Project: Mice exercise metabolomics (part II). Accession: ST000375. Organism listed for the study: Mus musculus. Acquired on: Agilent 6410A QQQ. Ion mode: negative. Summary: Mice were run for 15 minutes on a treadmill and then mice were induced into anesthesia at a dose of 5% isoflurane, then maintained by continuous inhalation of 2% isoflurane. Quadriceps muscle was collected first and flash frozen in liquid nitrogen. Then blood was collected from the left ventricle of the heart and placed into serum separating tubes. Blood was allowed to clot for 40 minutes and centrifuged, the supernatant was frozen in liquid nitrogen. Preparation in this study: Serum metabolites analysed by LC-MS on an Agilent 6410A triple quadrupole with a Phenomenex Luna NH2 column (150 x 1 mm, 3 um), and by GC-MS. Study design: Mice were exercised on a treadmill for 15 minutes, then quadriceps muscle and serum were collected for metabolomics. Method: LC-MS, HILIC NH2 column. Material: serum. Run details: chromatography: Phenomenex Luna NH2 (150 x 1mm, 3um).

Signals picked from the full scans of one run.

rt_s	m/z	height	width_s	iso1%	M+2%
946	283.071	9.0e2	9	-	-
946	214.920	8.8e2	8	-	-
947	156.950	1.6e3	11	-	-
947	267.071	1.4e3	12	-	-
947	325.027	1.1e3	8	-	-
948	404.236	8.0e2	19	-	-
948	271.188	7.7e2	8	-	-
948	423.261	7.6e2	6	-	-
948	435.270	7.5e2	7	-	-
949	193.058	1.5e3	5	-	-
949	279.116	9.6e2	13	-	-
949	306.082	7.3e2	10	-	-
950	217.089	1.5e3	7	-	-
950	115.081	1.2e3	41	-	-
950	206.079	1.1e3	6	-	-
950	189.044	9.6e2	9	-	-
950	445.287	8.8e2	6	-	-
951	227.097	1.7e3	13	-	-
951	176.988	1.6e3	38	-	-
951	98.956	1.0e3	34	-	-
951	607.388	9.0e2	21	-	-
952	229.147	1.8e3	7	-	-
952	155.952	1.6e3	6	-	-
952	129.060	1.6e3	16	-	-
952	186.978	1.3e3	49	-	-
952	171.145	1.2e3	7	-	-
952	227.206	8.4e2	17	-	-
953	174.060	1.7e3	19	-	-
953	143.111	1.5e3	56	-	-
953	126.910	1.5e3	46	-	-
953	115.082	1.4e3	7	-	-
953	195.042	1.3e3	10	-	-
953	143.077	1.2e3	10	-	-
953	196.913	1.1e3	22	-	-
953	155.071	1.0e3	31	-	-
953	272.154	8.4e2	5	-	-
953	366.898	8.3e2	9	-	-
953	237.098	7.6e2	15	-	-
953	274.887	7.5e2	5	-	-
954	141.022	1.7e3	6	-	-
954	221.072	1.2e3	8	-	-
954	215.059	1.2e3	8	-	-
955	160.031	9.4e2	6	-	-
955	115.046	8.7e2	6	-	-
955	207.005	7.5e2	13	-	-
956	192.071	1.1e3	11	-	-
956	475.308	8.4e2	33	-	-
956	188.106	8.3e2	7	-	-
956	465.288	7.3e2	37	-	-
957	181.007	9.4e2	16	-	-
958	257.074	1.0e3	12	-	-
959	271.093	1.1e3	35	-	-
960	183.009	7.5e2	7	-	-
961	133.020	1.6e3	4	-	-
961	388.977	1.0e3	10	-	-
961	307.149	9.3e2	12	-	-
962	59.019	1.8e3	125	-	-
962	139.042	1.6e3	8	-	-
962	118.026	7.5e2	6	-	-
963	152.057	1.2e3	8	-	-
963	192.079	1.1e3	21	-	-
963	317.994	1.0e3	9	-	-
963	254.969	7.7e2	16	-	-
964	283.060	1.6e3	5	-	-
964	186.985	1.1e3	11	-	-
964	396.966	7.7e2	7	-	-
965	253.036	8.8e2	11	-	-
965	361.202	8.1e2	8	-	-
966	209.079	7.3e2	6	-	-
967	310.914	1.1e3	5	-	-
967	390.263	8.7e2	13	-	-
968	168.991	1.7e3	11	-	-
968	247.063	1.7e3	8	-	-
968	122.978	1.6e3	18	-	-
968	336.910	1.6e3	10	-	-
968	155.958	1.3e3	15	-	-
968	176.939	1.2e3	7	-	-
968	165.032	1.2e3	17	-	-
968	195.041	8.2e2	8	-	-
969	416.278	1.1e3	35	-	-
969	256.247	1.1e3	16	-	-
969	272.895	9.7e2	9	-	-
969	203.062	8.3e2	7	-	-
969	197.011	8.0e2	8	-	-
970	189.084	9.5e2	11	-	-
971	161.053	1.1e3	7	-	-
971	285.057	1.0e3	10	-	-
971	227.210	7.4e2	14	-	-
972	94.988	1.6e3	9	-	-
972	487.298	7.7e2	10	-	-
972	417.085	7.5e2	21	-	-
973	180.994	1.1e3	9	-	-
973	85.037	1.1e3	10	-	-
973	434.305	1.0e3	17	-	-
973	129.099	9.1e2	17	-	-
974	249.043	1.2e3	12	-	-
974	187.104	8.9e2	21	-	-
974	209.943	7.9e2	18	-	-
974	487.289	7.5e2	13	-	-
975	233.052	1.7e3	9	-	-
975	247.056	1.7e3	8	-	-
975	177.046	1.6e3	10	-	-
975	193.991	1.2e3	7	-	-
975	263.121	1.1e3	13	-	-
975	253.029	8.5e2	13	-	-
975	473.294	7.4e2	21	-	-
976	133.016	1.3e3	8	-	-
976	421.004	1.2e3	7	-	-
976	261.067	7.7e2	16	-	-
977	267.068	1.3e3	11	-	-
977	116.936	7.3e2	10	-	-
978	238.090	1.6e3	15	-	-
978	241.010	1.1e3	12	-	-
979	363.016	1.2e3	8	-	-
979	254.916	1.1e3	9	-	-
980	408.875	9.4e2	4	-	-
980	134.922	8.0e2	9	-	-
980	307.147	7.8e2	21	-	-
980	199.177	7.6e2	11	-	-
981	272.891	1.7e3	8	-	-
981	334.870	1.6e3	8	-	-
981	263.116	8.6e2	19	-	-
982	197.964	1.2e3	16	-	-
983	192.970	1.1e3	6	-	-
984	405.039	1.3e3	7	-	-
984	419.055	1.1e3	8	-	-
984	426.900	8.7e2	5	-	-
985	269.948	9.2e2	9	-	-
986	171.145	1.1e3	16	-	-
987	390.259	1.0e3	29	-	-
987	257.931	8.6e2	23	-	-
987	423.284	7.7e2	8	-	-
988	147.039	1.0e3	6	-	-
988	434.300	9.6e2	63	-	-
988	214.925	8.3e2	7	-	-
988	130.999	8.0e2	32	-	-
988	128.949	7.4e2	16	-	-
989	199.178	8.1e2	12	-	-
989	129.098	8.1e2	25	-	-
990	407.284	9.0e2	51	-	-
990	235.119	7.5e2	10	-	-
991	200.996	1.7e3	4	-	-
991	214.921	1.3e3	8	-	-
991	205.075	9.7e2	21	-	-
991	727.995	7.9e2	48	-	-
992	250.991	8.1e2	7	-	-
993	366.925	1.8e3	7	-	-
993	156.956	1.7e3	33	-	-
993	223.065	1.1e3	6	-	-
993	417.079	8.6e2	14	-	-
993	487.290	8.3e2	17	-	-
993	261.137	7.8e2	8	-	-
994	193.063	1.6e3	16	-	-
994	234.930	1.6e3	12	-	-
994	285.055	9.6e2	12	-	-
995	233.055	1.6e3	44	-	-
995	196.913	9.1e2	14	-	-
995	147.036	8.4e2	17	-	-
995	277.131	7.3e2	8	-	-
996	209.072	1.1e3	34	-	-
996	209.942	8.7e2	14	-	-
996	417.075	7.6e2	12	-	-
997	439.058	1.8e3	8	-	-
997	517.036	1.6e3	8	-	-
997	382.056	9.4e2	8	-	-
997	723.158	9.3e2	7	-	-
997	144.057	8.9e2	8	-	-
998	607.387	9.8e2	92	-	-
998	419.037	9.0e2	10	-	-
998	399.034	8.5e2	11	-	-
999	475.305	7.3e2	17	-	-
1002	461.290	8.2e2	9	-	-
1002	227.205	7.9e2	27	-	-
1003	558.069	7.9e2	44	-	-
1004	254.964	8.5e2	12	-	-
1004	459.309	8.5e2	35	-	-
1004	211.071	8.1e2	11	-	-
1006	205.074	9.9e2	23	-	-
1006	223.039	9.7e2	4	-	-
1007	249.041	1.1e3	6	-	-
1008	174.065	1.1e3	35	-	-
1008	176.933	9.8e2	12	-	-
1008	407.279	9.2e2	17	-	-
1008	256.245	8.9e2	7	-	-
1009	177.046	1.6e3	33	-	-
1009	366.910	9.6e2	6	-	-
1011	186.978	1.3e3	14	-	-
1011	112.942	1.2e3	8	-	-
1011	263.113	7.7e2	11	-	-
1011	461.283	7.6e2	6	-	-
1012	338.900	9.2e2	26	-	-
1012	337.903	8.0e2	24	-	-
1013	198.958	1.3e3	9	-	-
1013	256.241	9.4e2	21	-	-
1014	195.035	1.1e3	10	-	-
1014	78.964	1.0e3	11	-	-
1014	417.078	9.9e2	25	-	-
1014	256.904	8.7e2	13	-	-
1015	366.927	1.2e3	7	-	-
1015	705.994	1.0e3	282	-	-
